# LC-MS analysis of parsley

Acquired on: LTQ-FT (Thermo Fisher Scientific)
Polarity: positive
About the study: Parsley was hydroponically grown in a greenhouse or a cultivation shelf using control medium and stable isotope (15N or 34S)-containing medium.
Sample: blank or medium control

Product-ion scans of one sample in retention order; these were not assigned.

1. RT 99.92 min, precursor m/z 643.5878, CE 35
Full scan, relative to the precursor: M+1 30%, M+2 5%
<mz_values>339.152 384.390 483.119 489.242 585.741 586.399 608.547 609.266 626.646 627.561</mz_values>
<intensity_values>0.12 0.18 0.13 0.17 0.18 0.14 0.31 0.22 1.00 0.50</intensity_values>

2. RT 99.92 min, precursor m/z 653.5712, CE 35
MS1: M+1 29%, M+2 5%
<mz_values>200.983 205.069 219.069 341.241 355.366 383.291 384.307 635.602 636.439 637.367</mz_values>
<intensity_values>0.24 0.20 0.20 0.29 0.32 1.00 0.49 0.26 0.45 0.21</intensity_values>

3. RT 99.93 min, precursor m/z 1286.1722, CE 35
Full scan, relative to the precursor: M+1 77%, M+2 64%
<mz_values>453.251 745.586 776.321 819.435 985.375 1055.266 1099.396 1255.708 1267.377 1268.936</mz_values>
<intensity_values>0.29 0.51 0.43 0.38 0.83 0.46 0.44 0.72 0.42 1.00</intensity_values>

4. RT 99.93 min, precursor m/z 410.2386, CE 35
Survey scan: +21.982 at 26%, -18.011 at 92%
<mz_values>296.345 301.376 308.194 309.986 352.312 368.246 382.448 392.385 393.281 401.285</mz_values>
<intensity_values>0.11 0.10 0.11 0.20 0.11 0.12 0.14 1.00 0.15 0.13</intensity_values>

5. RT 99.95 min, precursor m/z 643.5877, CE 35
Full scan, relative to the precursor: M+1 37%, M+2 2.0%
<mz_values>309.348 381.383 567.120 570.318 573.125 577.385 609.196 625.791 626.695 627.677</mz_values>
<intensity_values>0.16 0.16 0.17 0.36 0.17 0.15 0.45 0.27 1.00 0.44</intensity_values>

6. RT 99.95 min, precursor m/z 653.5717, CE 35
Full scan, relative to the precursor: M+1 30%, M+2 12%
<mz_values>201.057 215.091 369.226 373.223 383.325 384.316 401.048 619.283 636.649 637.474</mz_values>
<intensity_values>0.16 0.20 0.20 0.17 1.00 0.69 0.30 0.21 0.69 0.22</intensity_values>

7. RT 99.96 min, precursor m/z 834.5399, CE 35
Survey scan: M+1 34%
<mz_values>313.314 335.294 539.298 561.194 573.417 590.792 591.404 799.467 816.750 817.379</mz_values>
<intensity_values>0.66 0.53 0.40 0.22 0.91 0.33 0.77 0.39 0.46 1.00</intensity_values>

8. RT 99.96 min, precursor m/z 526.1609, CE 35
<mz_values>327.170 377.250 407.122 409.105 465.261 489.375 490.570 507.410 508.600 509.380</mz_values>
<intensity_values>0.15 0.11 0.14 0.14 0.12 0.16 0.13 0.62 1.00 0.74</intensity_values>

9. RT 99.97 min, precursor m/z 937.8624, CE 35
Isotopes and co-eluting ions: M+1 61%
<mz_values>417.074 418.174 431.131 432.282 436.144 670.099 854.397 864.655 878.379 880.160</mz_values>
<intensity_values>1.00 0.98 0.68 0.36 0.47 0.76 0.33 0.27 0.41 0.32</intensity_values>

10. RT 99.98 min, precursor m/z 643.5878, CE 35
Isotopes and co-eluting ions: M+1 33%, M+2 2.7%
<mz_values>342.051 527.575 583.360 584.775 586.866 587.796 608.314 609.256 626.457 627.499</mz_values>
<intensity_values>0.21 0.21 0.30 0.36 0.42 0.28 0.30 0.51 0.93 1.00</intensity_values>

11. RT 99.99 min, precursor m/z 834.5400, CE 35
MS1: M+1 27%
<mz_values>313.297 539.378 561.309 573.427 591.153 745.394 781.435 799.590 816.404 817.330</mz_values>
<intensity_values>0.51 0.32 0.37 0.70 0.59 0.16 0.11 0.13 0.25 1.00</intensity_values>

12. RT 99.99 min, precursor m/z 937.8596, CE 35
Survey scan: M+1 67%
<mz_values>417.041 431.119 432.914 574.610 603.649 689.462 721.566 821.475 877.786 919.671</mz_values>
<intensity_values>1.00 0.42 0.32 0.16 0.17 0.14 0.16 0.15 0.19 0.24</intensity_values>

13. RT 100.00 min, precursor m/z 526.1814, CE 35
<mz_values>327.319 375.101 379.108 465.416 467.228 489.827 495.035 507.360 508.294 509.249</mz_values>
<intensity_values>0.31 0.20 0.16 0.33 0.24 0.19 0.17 0.59 0.40 1.00</intensity_values>

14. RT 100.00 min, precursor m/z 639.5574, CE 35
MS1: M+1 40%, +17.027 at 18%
<mz_values>283.312 311.301 371.211 387.209 389.317 406.992 579.236 604.065 611.605 621.398</mz_values>
<intensity_values>0.18 0.21 0.20 0.21 0.75 0.27 0.19 0.12 0.27 1.00</intensity_values>

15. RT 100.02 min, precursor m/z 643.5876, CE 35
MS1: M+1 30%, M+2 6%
<mz_values>395.330 469.180 483.257 569.393 583.510 585.586 607.273 608.311 625.398 626.301</mz_values>
<intensity_values>0.28 0.24 0.28 0.49 0.22 0.30 0.25 0.21 1.00 0.21</intensity_values>

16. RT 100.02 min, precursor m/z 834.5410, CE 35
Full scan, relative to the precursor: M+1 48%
<mz_values>335.375 539.196 561.332 573.423 590.873 591.474 781.353 799.468 816.246 817.320</mz_values>
<intensity_values>0.32 0.32 0.23 1.00 0.22 0.42 0.15 0.41 0.18 0.96</intensity_values>

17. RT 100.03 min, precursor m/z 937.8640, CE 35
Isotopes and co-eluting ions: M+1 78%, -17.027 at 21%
<mz_values>417.102 431.002 433.222 593.548 621.212 669.340 761.662 762.689 893.283 919.630</mz_values>
<intensity_values>1.00 0.53 0.18 0.15 0.23 0.11 0.12 0.25 0.13 0.24</intensity_values>

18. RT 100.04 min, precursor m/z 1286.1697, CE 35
<mz_values>495.209 704.619 705.476 719.663 949.468 1057.415 1155.773 1173.507 1181.472 1235.659</mz_values>
<intensity_values>0.45 0.48 0.70 0.34 0.74 0.54 0.57 0.40 0.59 1.00</intensity_values>

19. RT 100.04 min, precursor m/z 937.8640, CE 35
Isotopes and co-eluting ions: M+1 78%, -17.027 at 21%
<mz_values>417.198 418.273 431.077 432.021 464.405 472.375 662.578 895.574 920.313 922.789</mz_values>
<intensity_values>0.91 1.00 0.81 0.64 0.36 0.43 0.36 0.54 0.47 0.32</intensity_values>

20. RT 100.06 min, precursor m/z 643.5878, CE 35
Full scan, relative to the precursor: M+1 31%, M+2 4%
<mz_values>281.298 383.356 455.325 555.539 569.163 583.549 599.550 607.682 625.385 626.483</mz_values>
<intensity_values>0.29 0.24 0.24 0.21 0.22 0.24 0.31 0.34 1.00 0.36</intensity_values>

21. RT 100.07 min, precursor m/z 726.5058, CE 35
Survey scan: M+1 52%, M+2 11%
<mz_values>306.294 499.601 579.410 597.498 647.580 663.304 690.801 691.699 708.145 709.383</mz_values>
<intensity_values>0.16 0.13 0.18 0.78 0.22 0.12 0.50 0.19 0.20 1.00</intensity_values>

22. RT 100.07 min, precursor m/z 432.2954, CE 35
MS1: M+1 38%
<mz_values>137.168 183.025 289.209 319.331 373.291 383.211 389.393 396.824 414.426 415.140</mz_values>
<intensity_values>0.26 0.12 0.12 0.15 0.14 0.15 0.13 0.26 1.00 0.46</intensity_values>

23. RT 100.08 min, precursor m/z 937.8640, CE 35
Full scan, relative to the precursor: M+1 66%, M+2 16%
<mz_values>417.234 430.815 433.152 437.183 449.184 673.346 793.293 871.975 877.652 919.648</mz_values>
<intensity_values>1.00 0.32 0.09 0.06 0.08 0.09 0.08 0.08 0.07 0.21</intensity_values>

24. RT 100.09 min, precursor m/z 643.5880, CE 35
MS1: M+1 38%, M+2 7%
<mz_values>365.292 495.150 513.328 555.289 583.546 590.365 599.373 607.572 608.490 625.584</mz_values>
<intensity_values>0.14 0.19 0.20 0.27 0.39 0.14 0.25 0.14 0.15 1.00</intensity_values>

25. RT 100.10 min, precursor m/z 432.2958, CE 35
<mz_values>163.050 180.954 250.093 272.260 320.275 321.386 343.945 390.965 413.676 414.454</mz_values>
<intensity_values>0.80 0.45 0.28 0.50 0.39 0.31 0.56 0.97 0.53 1.00</intensity_values>

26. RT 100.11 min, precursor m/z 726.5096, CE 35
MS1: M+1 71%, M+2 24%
<mz_values>498.382 577.232 597.415 615.664 666.405 690.560 695.434 707.612 708.596 709.408</mz_values>
<intensity_values>0.11 0.12 0.82 0.15 0.12 0.14 0.22 0.18 1.00 0.32</intensity_values>

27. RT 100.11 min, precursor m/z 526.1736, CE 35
<mz_values>325.263 327.148 437.441 463.120 465.928 477.219 490.285 495.065 507.841 509.466</mz_values>
<intensity_values>0.13 0.15 0.11 0.11 0.42 0.21 0.11 0.38 1.00 0.98</intensity_values>

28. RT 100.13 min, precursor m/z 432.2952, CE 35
<mz_values>243.028 271.330 278.196 289.935 346.180 349.195 387.250 387.854 413.342 414.455</mz_values>
<intensity_values>0.15 0.15 0.17 0.16 0.19 0.17 0.20 0.12 0.22 1.00</intensity_values>

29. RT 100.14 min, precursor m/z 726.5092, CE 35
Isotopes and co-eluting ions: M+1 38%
<mz_values>524.109 580.812 597.580 658.484 663.419 666.553 691.242 707.581 708.533 709.494</mz_values>
<intensity_values>0.23 0.26 0.27 0.18 0.26 0.27 0.41 0.41 1.00 0.58</intensity_values>

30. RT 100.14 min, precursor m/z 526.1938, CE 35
<mz_values>327.210 337.393 394.655 465.566 466.380 491.167 494.935 507.292 508.486 509.337</mz_values>
<intensity_values>0.31 0.12 0.19 0.23 0.17 0.23 0.24 0.86 1.00 0.90</intensity_values>
